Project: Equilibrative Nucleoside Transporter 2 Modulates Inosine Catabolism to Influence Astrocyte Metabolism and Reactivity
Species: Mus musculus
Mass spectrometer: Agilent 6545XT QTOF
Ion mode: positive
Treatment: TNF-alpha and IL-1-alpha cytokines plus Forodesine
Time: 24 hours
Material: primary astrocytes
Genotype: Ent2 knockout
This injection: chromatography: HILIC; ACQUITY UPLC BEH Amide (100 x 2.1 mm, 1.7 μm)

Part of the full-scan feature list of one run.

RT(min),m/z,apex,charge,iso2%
3.33,882.680,3.5e2,-,-
3.33,981.655,5.5e2,1,-
3.33,883.679,4.9e2,-,-
3.33,1148.587,3.2e2,-,-
3.33,1196.576,2.7e2,-,-
3.34,728.797,9.6e2,-,-
3.34,912.699,6.2e2,1,-
3.34,814.722,4.5e2,-,-
3.34,1128.624,3.6e2,1,-
3.34,962.188,3.2e2,-,-
3.34,980.658,2.9e2,-,-
3.35,1160.637,7.0e2,-,-
3.35,1256.615,6.0e2,-,-
3.35,140.937,4.6e2,-,-
3.35,911.702,4.6e2,-,-
3.35,1109.651,4.0e2,-,-
3.36,1156.642,1.6e3,1,100
3.36,137.944,1.5e3,-,-
3.36,336.891,1.5e3,-,-
3.36,964.682,1.0e3,-,-
3.36,823.779,9.1e2,-,-
3.36,825.778,5.6e2,-,-
3.36,1108.652,3.2e2,-,-
3.37,924.750,9.6e2,-,-
3.37,921.755,7.5e2,-,-
3.37,1010.676,4.5e2,1,-
3.37,1354.593,4.1e2,-,-
3.38,826.773,9.2e2,-,-
3.38,238.914,7.3e2,-,-
3.38,1254.619,5.2e2,-,-
3.38,1137.674,2.7e2,-,-
3.38,1258.612,3.3e2,-,-
3.40,434.867,3.8e2,-,-
3.40,1352.594,2.4e2,-,-
3.41,1022.727,6.1e2,-,-
3.41,1452.568,3.6e2,-,-
3.42,1019.731,5.8e2,-,-
3.42,727.801,5.4e2,-,-
3.43,1118.705,1.3e3,-,-
3.43,1021.730,4.6e2,-,-
3.44,431.873,7.3e2,-,-
3.45,1116.706,1.2e3,-,-
3.46,1214.683,5.3e2,-,-
3.46,1119.706,5.1e2,1,-
3.47,923.754,6.3e2,-,-
3.47,1412.634,4.2e2,-,-
3.48,1117.707,6.2e2,-,-
3.48,1217.682,3.0e2,-,-
3.49,1314.657,3.1e2,-,-
3.50,1166.693,3.5e2,-,-
3.53,1216.681,6.1e2,-,-
3.59,1217.682,2.8e2,-,-
3.62,632.819,2.7e2,-,-
3.63,1167.693,3.4e2,-,-
3.63,1256.616,2.6e2,-,-
3.64,1218.679,2.8e2,-,-
3.71,904.779,1.1e3,-,-
3.71,1004.754,6.0e2,-,-
3.71,1100.731,4.4e2,-,-
3.71,1200.707,2.8e2,-,-
3.72,1002.755,8.0e2,-,-
3.73,1102.730,4.1e2,-,-
3.73,415.899,3.1e2,-,-
3.74,710.825,8.7e2,-,-
3.74,906.779,8.0e2,-,-
3.75,986.782,5.1e2,-,-
3.75,614.846,3.6e2,-,-
3.76,790.829,1.4e3,-,-
3.76,416.894,1.1e3,-,-
3.76,792.828,7.4e2,-,-
3.76,888.805,7.3e2,-,-
3.76,890.805,5.5e2,-,-
3.77,498.897,1.5e3,-,-
3.77,220.941,1.4e3,-,-
3.78,160.901,1.5e3,-,-
3.78,890.940,1.4e3,-,-
3.78,874.964,1.5e3,-,-
3.78,1038.970,8.0e2,-,-
3.78,1120.974,6.8e2,-,-
3.79,1106.000,3.4e2,-,-
3.80,1187.002,6.2e2,-,-
3.81,892.005,3.2e2,-,-
3.82,1089.026,1.5e3,1,-
3.82,1104.999,9.0e2,-,-
3.82,1171.028,8.0e2,-,-
3.83,1022.998,1.1e3,-,-
3.83,1030.982,4.2e2,-,-
3.83,981.996,3.6e2,-,-
3.83,866.979,1.4e3,-,-
3.83,948.981,1.3e3,-,-
3.83,964.955,1.1e3,-,-
3.83,882.952,1.0e3,-,-
3.83,1046.957,4.2e2,-,-
3.83,1128.960,3.8e2,-,-
3.84,800.950,1.5e3,-,-
3.84,636.945,1.5e3,-,-
3.84,808.936,1.2e3,-,-
3.84,816.924,9.9e2,-,-
3.84,824.910,8.0e2,-,-
3.84,374.962,7.3e2,-,-
3.84,906.912,7.1e2,-,-
3.84,204.967,5.9e2,-,-
3.84,466.951,5.0e2,-,-
3.85,652.918,1.4e3,-,-
3.85,644.931,1.3e3,-,-
3.85,382.948,1.3e3,-,-
3.85,734.921,1.2e3,-,-
3.85,726.934,1.2e3,-,-
3.85,742.908,9.6e2,-,-
3.85,390.936,8.5e2,-,-
3.85,660.905,8.3e2,-,-
3.85,758.881,8.0e2,-,-
3.85,676.879,7.4e2,-,-
3.85,922.887,5.1e2,-,-
3.85,242.961,4.5e2,-,-
3.86,480.926,1.4e3,-,-
3.86,488.913,1.3e3,-,-
3.86,586.890,1.0e3,-,-
3.86,578.902,9.2e2,-,-
3.86,398.923,8.8e2,-,-
3.86,594.876,7.8e2,-,-
3.86,668.892,7.8e2,-,-
3.86,220.941,6.2e2,-,-
3.86,684.865,6.1e2,-,-
3.86,528.904,6.0e2,-,-
3.86,692.853,5.8e2,-,-
3.86,430.928,5.5e2,-,-
3.86,602.863,5.3e2,-,-
3.86,708.827,5.0e2,-,-
3.86,512.931,4.9e2,-,-
3.86,766.868,4.8e2,-,-
3.86,318.918,4.7e2,-,-
3.86,774.856,4.2e2,-,-
3.86,348.925,3.7e2,-,-
3.87,234.917,1.2e3,-,-
3.87,496.899,9.6e2,-,-
3.87,414.897,9.4e2,-,-
3.87,512.874,9.2e2,-,-
3.87,504.886,7.7e2,-,-
3.87,528.848,6.7e2,-,-
3.87,446.902,6.3e2,-,-
3.87,326.905,5.8e2,-,-
3.87,610.850,5.6e2,-,-
3.87,406.909,5.6e2,-,-
3.87,544.879,4.3e2,-,-
3.87,618.837,4.0e2,-,-
3.87,634.811,2.9e2,-,-
3.88,78.956,1.4e3,-,-
3.88,332.894,1.3e3,-,-
3.88,146.926,1.0e3,-,-
3.88,266.922,6.1e2,-,-
3.88,626.824,4.3e2,-,-
3.88,470.863,4.2e2,-,-
3.88,520.861,3.7e2,-,-
3.88,422.883,3.6e2,-,-
3.88,364.899,3.5e2,-,-
3.88,258.936,3.0e2,-,-
3.88,348.868,1.4e3,-,-
3.88,340.881,1.2e3,-,-
3.88,296.065,9.7e2,-,-
3.88,430.871,7.9e2,-,-
3.88,84.964,6.9e2,-,-
3.88,446.846,6.2e2,-,-
3.88,282.896,5.8e2,-,-
3.88,544.820,5.2e2,-,-
3.88,462.876,4.2e2,-,-
3.88,502.811,3.7e2,-,-
3.88,274.910,3.5e2,-,-
3.88,454.832,3.1e2,-,-
3.89,422.105,7.0e2,-,-
3.89,250.891,6.9e2,-,-
3.89,96.928,6.8e2,-,-
3.89,404.834,5.8e2,-,-
3.89,388.860,4.7e2,-,-
3.89,486.838,4.6e2,-,-
3.89,298.871,4.3e2,-,-
3.89,462.818,3.9e2,-,-
3.89,356.855,3.8e2,-,-
3.89,470.806,3.6e2,-,-
3.90,364.842,1.5e3,-,-
3.90,306.857,9.7e2,-,-
3.90,372.830,6.6e2,-,-
3.90,290.884,5.6e2,-,-
3.90,478.793,2.8e2,-,-
3.91,266.865,1.0e3,-,-
3.91,380.816,6.6e2,-,-
3.91,486.779,4.1e2,-,-
3.91,494.767,2.7e2,-,-
3.93,388.803,8.7e2,-,-
3.93,526.714,3.9e2,-,-
3.93,284.838,2.8e2,-,-
3.93,282.839,1.3e3,-,-
3.93,322.831,1.2e3,-,-
3.93,428.795,4.4e2,-,-
3.94,444.769,4.7e2,-,-
3.94,406.775,3.5e2,-,-
3.95,338.805,1.2e3,-,-
3.95,228.996,3.8e2,-,-
3.96,404.777,9.2e2,-,-
3.96,510.741,3.4e2,-,-
